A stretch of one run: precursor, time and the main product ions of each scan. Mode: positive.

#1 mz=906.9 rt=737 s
97.1 11.95, 159.0 17.29, 226.9 100.00, 294.9 18.02, 307.1 13.60, 362.9 20.03, 430.9 24.63, 498.9 18.93, 538.2 34.57, 565.2 26.66, 566.9 17.29, 581.3 12.13, 634.9 29.96, 702.9 18.02, 885.6 14.34, 902.7 12.32, 903.6 57.18, 904.6 38.60

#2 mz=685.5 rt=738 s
123.1 4.21, 159.0 4.67, 204.1 4.30, 227.0 4.85, 263.1 4.30, 272.2 4.03, 274.2 4.94, 293.2 3.84, 362.9 4.48, 367.8 4.30, 405.3 5.03, 574.0 3.93, 576.4 4.12, 654.0 5.86, 680.8 3.93, 685.4 100.00, 685.5 6.31, 685.6 5.22

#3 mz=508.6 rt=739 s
190.1 4.89, 190.9 4.89, 203.2 4.30, 270.3 4.30, 282.3 4.89, 284.3 4.50, 285.3 4.30, 372.2 4.50, 427.0 4.79, 452.5 4.20, 465.5 4.50, 469.3 4.40, 474.6 4.50, 498.2 4.30, 505.6 4.59, 506.6 6.94, 508.4 4.40, 508.6 100.00

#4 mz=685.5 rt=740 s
110.1 2.83, 195.0 3.73, 223.1 2.76, 236.2 3.04, 251.1 3.04, 252.9 2.76, 288.2 3.66, 360.2 2.97, 379.9 2.90, 416.3 2.97, 432.9 2.69, 452.8 2.83, 636.6 2.90, 666.7 3.17, 682.0 3.24, 683.4 7.24, 683.6 4.69, 685.4 100.00

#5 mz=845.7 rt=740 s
235.1 4.48, 236.1 6.00, 279.1 6.33, 280.1 4.42, 345.2 4.81, 403.3 3.89, 449.2 6.26, 603.3 5.14, 621.4 10.22, 622.4 5.60, 673.5 4.35, 733.5 14.77, 734.5 4.61, 736.5 4.15, 785.6 6.46, 842.7 7.25, 843.7 4.61, 845.6 100.00

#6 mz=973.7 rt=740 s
159.0 10.46, 227.0 15.09, 294.9 8.81, 305.1 9.14, 333.1 12.34, 351.1 21.03, 362.9 24.89, 634.9 18.73, 702.9 10.79, 703.9 7.71, 802.5 7.71, 864.6 8.15, 915.7 8.92, 970.7 15.75, 970.7 15.75, 971.7 14.21, 971.7 15.75, 973.7 100.00

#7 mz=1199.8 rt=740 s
126.0 9.22, 187.3 10.78, 227.0 22.55, 294.9 8.63, 420.9 8.63, 421.1 8.63, 430.9 10.98, 500.9 11.18, 583.9 9.22, 702.9 11.96, 851.8 8.83, 899.6 9.22, 927.4 8.83, 931.6 9.02, 995.7 9.02, 1013.8 9.22, 1199.8 100.00, 1199.9 11.96

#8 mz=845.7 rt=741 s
132.2 2.48, 159.0 2.32, 226.9 3.73, 279.1 6.34, 297.1 3.73, 389.2 2.28, 450.2 3.15, 562.4 2.57, 621.4 2.69, 622.4 3.39, 673.5 2.65, 674.5 3.31, 733.5 11.13, 734.5 4.72, 735.5 4.26, 785.6 2.73, 843.6 3.56, 845.6 100.00

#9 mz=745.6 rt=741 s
135.0 4.25, 226.9 5.14, 243.9 7.44, 362.9 4.96, 409.2 6.82, 477.3 9.39, 494.6 5.85, 521.3 14.70, 522.3 4.43, 633.4 29.49, 634.4 10.98, 635.4 5.14, 636.4 8.77, 709.4 11.34, 726.2 4.16, 742.5 5.67, 742.8 6.02, 745.6 100.00

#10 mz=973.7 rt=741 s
159.0 9.89, 227.0 36.11, 237.1 8.59, 294.9 17.33, 333.1 12.46, 351.1 22.92, 362.9 13.76, 430.9 29.52, 498.9 10.17, 702.9 11.75, 838.8 17.33, 913.7 15.61, 914.7 8.45, 970.7 10.03, 970.7 13.46, 971.7 13.46, 971.8 15.91, 973.7 100.00

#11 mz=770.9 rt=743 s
89.2 8.09, 109.1 8.09, 147.0 10.33, 159.0 19.27, 227.0 100.00, 294.9 14.98, 301.2 11.88, 362.9 34.08, 430.9 21.00, 491.4 10.85, 498.9 26.86, 566.9 42.16, 634.9 26.86, 636.9 8.26, 701.4 7.92, 768.5 8.26, 768.6 10.33, 768.6 8.95

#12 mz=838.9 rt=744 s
159.0 10.86, 187.5 7.29, 188.6 7.15, 215.0 7.02, 226.9 100.00, 228.0 9.27, 362.9 24.77, 363.9 9.53, 430.9 39.87, 489.4 7.02, 498.9 9.14, 566.9 23.32, 583.2 8.87, 634.9 11.52, 702.9 30.47, 703.9 8.74, 770.8 10.33, 835.6 7.02

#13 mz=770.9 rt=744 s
108.1 8.04, 113.1 7.88, 123.5 8.20, 159.0 32.64, 215.4 7.40, 227.0 100.00, 359.2 7.56, 362.9 24.12, 430.9 17.04, 439.1 7.71, 498.9 42.11, 500.9 10.29, 551.3 8.36, 566.9 24.60, 607.4 7.40, 634.9 9.48, 702.9 8.04, 768.6 8.52

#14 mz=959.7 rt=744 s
227.0 35.42, 335.2 13.71, 339.1 11.24, 362.9 15.43, 391.3 17.53, 393.3 10.86, 634.9 15.05, 661.4 12.57, 745.6 12.76, 848.6 11.62, 887.7 12.57, 888.7 16.19, 889.7 12.57, 900.7 13.53, 902.7 11.43, 956.7 12.76, 957.7 13.71, 959.7 100.00

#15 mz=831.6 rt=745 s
64.9 10.13, 159.0 16.42, 199.0 6.84, 222.2 6.98, 227.0 34.47, 283.1 7.66, 286.1 6.57, 320.9 7.25, 331.2 6.70, 408.2 6.43, 430.9 9.85, 498.9 6.98, 534.3 7.39, 607.3 10.81, 658.5 6.84, 719.5 35.57, 831.6 100.00, 831.7 7.11

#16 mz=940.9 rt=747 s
159.0 51.12, 205.1 26.37, 227.0 100.00, 319.1 30.76, 325.1 24.72, 362.9 97.80, 430.9 48.90, 460.9 25.27, 498.9 29.13, 566.9 25.27, 570.9 26.37, 622.4 28.56, 703.9 24.72, 770.8 31.32, 871.3 26.37, 877.8 29.13, 926.9 30.76, 940.7 56.05

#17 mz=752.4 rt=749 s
108.1 6.45, 159.0 9.10, 226.9 8.98, 304.7 8.59, 333.8 6.70, 368.3 6.70, 471.2 6.45, 635.4 9.23, 693.3 14.04, 709.4 100.00, 710.4 59.91, 711.4 51.46, 712.4 22.38, 713.4 6.95, 748.6 8.09, 749.6 8.72, 750.4 6.70, 750.5 7.71

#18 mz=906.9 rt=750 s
159.0 7.79, 227.0 100.00, 362.9 45.61, 363.9 7.79, 430.9 18.13, 431.9 8.64, 498.9 12.89, 504.2 8.07, 565.2 16.71, 568.9 12.74, 623.3 9.06, 634.9 19.69, 702.9 17.14, 765.9 8.07, 770.9 13.04, 903.6 9.91, 903.7 12.61, 904.6 14.16

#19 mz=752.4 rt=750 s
110.7 4.78, 227.0 8.70, 362.9 4.78, 447.9 5.72, 523.6 4.78, 524.1 5.63, 653.3 5.37, 694.4 7.42, 696.4 6.82, 709.4 100.00, 710.4 55.96, 711.3 5.12, 711.4 60.50, 711.5 5.21, 712.4 18.60, 713.4 13.13, 748.6 6.57, 749.5 6.91

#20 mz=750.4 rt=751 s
159.0 4.05, 227.0 9.51, 467.8 2.90, 498.9 3.75, 570.8 3.65, 634.5 2.90, 693.4 9.06, 694.4 3.05, 695.4 3.05, 709.4 100.00, 710.4 55.42, 711.4 56.01, 712.4 25.42, 713.4 5.11, 746.6 3.00, 746.6 2.90, 747.6 7.21, 750.5 3.35

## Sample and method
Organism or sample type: Cyanobacteria
Acquired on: maXis
Preparation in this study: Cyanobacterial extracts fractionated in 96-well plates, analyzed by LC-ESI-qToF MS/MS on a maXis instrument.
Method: LC-ESI-qToF MS/MS, maXis
Study: Cyanobacteria
